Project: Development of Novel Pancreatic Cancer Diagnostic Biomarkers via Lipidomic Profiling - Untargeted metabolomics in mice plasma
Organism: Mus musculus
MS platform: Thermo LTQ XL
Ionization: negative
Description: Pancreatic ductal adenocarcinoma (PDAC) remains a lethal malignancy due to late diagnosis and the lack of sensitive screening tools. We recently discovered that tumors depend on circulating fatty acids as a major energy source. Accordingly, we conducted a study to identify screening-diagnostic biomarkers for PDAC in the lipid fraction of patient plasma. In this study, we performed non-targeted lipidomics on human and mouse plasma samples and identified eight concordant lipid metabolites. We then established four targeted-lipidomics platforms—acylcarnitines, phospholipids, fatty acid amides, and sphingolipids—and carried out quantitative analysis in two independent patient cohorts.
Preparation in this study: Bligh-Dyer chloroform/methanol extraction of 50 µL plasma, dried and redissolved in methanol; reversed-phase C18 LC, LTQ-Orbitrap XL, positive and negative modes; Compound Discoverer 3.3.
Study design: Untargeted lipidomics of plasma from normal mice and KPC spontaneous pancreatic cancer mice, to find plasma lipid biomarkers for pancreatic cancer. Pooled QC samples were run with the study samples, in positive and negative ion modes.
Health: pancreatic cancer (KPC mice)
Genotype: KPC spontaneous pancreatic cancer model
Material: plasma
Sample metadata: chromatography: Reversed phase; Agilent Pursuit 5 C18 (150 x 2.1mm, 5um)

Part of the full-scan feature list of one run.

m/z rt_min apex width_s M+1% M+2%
213.0 0.28 3.2e4 4 - -
219.0 0.32 2.3e4 6 - -
213.0 0.41 3.2e4 36 - -
154.9 1.03 1.3e5 4 - -
197.8 1.03 6.6e4 3 - -
160.8 1.04 7.6e5 5 - -
162.8 1.04 7.5e5 4 - -
164.8 1.04 2.6e5 5 - -
215.0 1.08 2.3e6 6 - -
217.0 1.08 7.7e5 4 - -
94.9 1.08 4.0e5 8 - -
268.8 1.08 3.6e5 4 - -
150.9 1.08 2.3e5 4 - -
152.9 1.08 2.3e5 3 - -
124.0 1.08 2.3e5 5 - -
270.8 1.08 2.2e5 3 - -
269.1 1.09 4.7e5 11 - -
92.9 1.09 2.4e5 7 - -
278.8 1.09 2.3e5 4 - -
276.8 1.09 1.8e5 2 - -
288.9 1.13 1.7e5 3 - -
249.1 1.14 2.4e6 5 - -
286.9 1.14 1.8e5 4 - -
179.1 1.14 6.1e5 11 - -
225.0 1.14 2.2e5 12 - -
119.0 1.17 1.5e5 4 - -
89.0 1.21 2.4e5 12 - -
101.0 1.21 1.9e5 10 - -
317.0 1.22 2.0e5 6 - -
113.0 1.22 2.0e5 9 - -
113.0 1.25 1.2e6 10 - -
181.0 1.25 2.8e5 9 - -
170.9 1.25 2.0e5 11 - -
157.0 1.26 1.2e6 10 - -
293.0 1.26 1.6e5 2 - -
277.0 1.28 1.6e5 4 - -
103.0 1.29 8.0e5 15 - -
147.0 1.29 6.7e5 14 - -
201.0 1.29 4.6e5 8 - -
238.9 1.29 4.5e5 11 - -
105.0 1.29 2.7e5 14 - -
296.9 1.29 2.7e5 12 - -
228.9 1.29 2.7e5 13 - -
149.0 1.29 2.2e5 4 - -
230.9 1.29 1.6e5 3 - -
420.2 1.32 2.7e5 3 - -
410.2 1.32 2.6e5 3 - -
317.1 1.32 2.4e5 5 - -
92.9 1.32 2.2e5 8 - -
278.8 1.32 2.1e5 2 - -
182.0 1.33 3.6e5 13 - -
226.1 1.33 3.5e5 6 - -
114.1 1.34 4.4e6 4 - -
249.1 1.35 7.8e6 3 13 5
270.8 1.35 2.0e5 5 - -
172.0 1.36 5.9e5 4 - -
307.0 1.36 4.7e5 4 - -
268.8 1.36 3.4e5 8 - -
150.9 1.36 2.3e5 9 - -
266.8 1.36 2.0e5 4 - -
223.1 1.37 4.3e5 4 - -
189.1 1.37 3.3e5 4 - -
160.8 1.43 1.7e6 48 - -
162.8 1.43 1.7e6 48 - -
283.1 1.43 7.4e5 6 - -
164.8 1.43 5.4e5 48 - -
514.3 1.43 4.0e5 21 - -
152.9 1.43 2.3e5 9 - -
148.0 1.44 3.0e5 5 - -
251.1 1.47 1.6e6 6 - -
173.1 1.47 5.1e5 6 - -
338.1 1.47 3.6e5 6 - -
217.1 1.48 9.2e5 6 - -
116.1 1.48 4.5e5 6 - -
265.1 1.58 4.7e6 7 10 -
231.1 1.58 1.7e6 8 14 -
130.1 1.58 1.2e6 8 - -
323.1 1.58 3.4e5 7 - -
117.0 1.58 2.5e5 18 - -
299.1 1.59 3.1e6 7 16 -
164.1 1.59 1.6e6 8 - -
187.1 1.59 9.4e5 8 - -
221.1 1.59 7.3e5 8 - -
188.0 1.59 3.2e5 8 - -
222.0 1.59 2.6e5 8 - -
357.0 1.59 2.6e5 7 - -
150.9 1.69 1.5e5 22 - -
410.2 1.72 1.8e6 9 21 -
420.2 1.72 9.0e5 9 23 -
412.2 1.72 5.5e5 9 23 -
374.2 1.73 5.0e5 9 - -
152.9 1.73 1.5e5 23 - -
94.9 1.74 2.1e5 32 - -
268.8 1.76 9.7e4 22 - -
154.9 1.77 1.5e5 35 - -
297.2 1.79 1.8e5 14 - -
235.2 1.79 8.4e4 10 - -
159.0 1.96 9.0e4 8 - -
329.2 2.01 1.1e5 7 - -
236.1 2.04 1.6e5 6 - -
221.2 2.04 1.1e5 9 - -
351.1 2.04 6.8e4 5 - -
293.2 2.05 9.4e5 10 18 -
191.1 2.06 1.2e5 8 - -
158.9 2.12 8.0e4 37 - -
233.9 2.14 2.1e5 29 - -
235.9 2.14 1.4e5 27 - -
390.2 2.19 3.9e5 8 20 -
426.2 2.19 1.2e5 7 - -
235.2 2.21 1.9e5 9 - -
156.9 2.21 6.1e4 9 - -
164.9 2.33 1.3e5 41 - -
215.0 2.34 5.8e4 5 - -
421.2 2.36 7.8e4 6 - -
103.0 2.40 1.1e5 35 - -
219.8 2.46 3.6e5 28 - -
221.8 2.47 2.4e5 31 - -
195.8 2.47 1.1e5 42 - -
197.8 2.48 1.5e5 48 - -
407.3 2.55 1.4e6 7 27 -
443.3 2.55 1.4e6 7 24 30
453.3 2.55 9.4e5 7 24 -
297.2 2.55 4.3e5 21 - -
465.2 2.55 2.9e5 8 - -
169.0 2.55 2.6e5 101 - -
265.1 2.55 2.2e5 12 - -
475.3 2.55 1.5e5 8 - -
298.2 2.61 5.9e4 12 - -
173.0 2.66 3.4e4 7 - -
92.9 2.66 3.4e4 7 - -
233.2 2.67 1.6e5 8 - -
103.0 2.67 1.3e5 30 - -
164.9 2.67 1.1e5 27 - -
94.9 2.67 6.2e4 21 - -
105.0 2.67 4.4e4 21 - -
205.0 2.68 3.6e4 6 - -
132.9 2.68 3.5e4 4 - -
166.9 2.68 3.4e4 7 - -
363.2 2.70 3.9e4 4 - -
228.2 2.72 3.1e4 3 - -
309.2 2.78 4.0e4 5 - -
406.2 2.79 7.5e4 6 - -
239.2 2.83 3.1e5 7 16 -
307.2 2.83 5.1e4 4 - -
312.2 2.89 1.9e5 17 - -
311.2 2.92 1.2e6 17 - -
379.2 2.92 7.7e4 15 - -
363.2 2.92 6.5e4 6 - -
369.1 2.92 6.4e4 14 - -
228.2 2.92 5.8e4 5 - -
313.2 2.92 4.6e4 8 - -
175.0 2.99 1.7e5 47 - -
181.0 2.99 5.3e4 21 - -
377.2 3.06 5.7e5 6 21 -
242.2 3.06 4.7e5 7 - -
198.1 3.06 3.7e5 7 - -
391.3 3.12 9.1e6 6 26 3
427.3 3.12 1.0e6 6 25 -
240.2 3.12 3.3e5 5 - -
214.2 3.12 3.2e5 6 - -
429.3 3.12 3.2e5 6 - -
325.2 3.12 1.9e6 11 19 -
449.3 3.12 4.1e5 6 - -
459.3 3.12 3.5e5 6 - -
293.2 3.12 2.3e5 8 - -
241.2 3.20 3.2e5 5 - -
103.0 3.20 1.1e5 31 - -
309.2 3.20 5.7e4 3 - -
164.9 3.20 5.5e4 8 - -
250.1 3.21 3.0e5 6 15 -
397.2 3.27 5.5e4 5 - -
337.2 3.27 4.5e4 3 - -
339.2 3.31 1.9e6 11 19 4
175.0 3.31 1.6e5 32 - -
407.2 3.31 1.4e5 10 - -
277.2 3.34 1.4e5 6 - -
323.2 3.34 7.0e4 4 - -
313.1 3.35 1.0e5 5 - -
391.2 3.36 2.9e5 5 - -
256.2 3.36 2.2e5 5 - -
212.2 3.36 1.5e5 5 - -
267.2 3.37 1.9e5 6 - -
417.2 3.41 1.2e5 10 - -
433.2 3.41 7.6e4 3 - -
297.2 3.41 6.7e4 4 - -
635.3 3.43 4.6e4 2 - -
321.2 3.45 9.3e5 8 17 -
611.3 3.45 1.8e5 8 33 -
250.1 3.45 4.1e4 7 - -
489.3 3.46 6.2e4 3 - -
485.3 3.48 1.2e5 10 - -
243.2 3.49 8.0e4 8 - -
512.3 3.54 9.3e4 3 - -
473.3 3.55 3.4e5 6 30 -
307.2 3.55 6.7e4 3 - -
489.3 3.55 5.1e4 3 - -
588.5 3.59 1.3e5 5 - -
587.3 3.60 1.3e5 5 - -
562.3 3.60 6.4e4 3 - -
113.0 3.63 2.9e5 65 - -
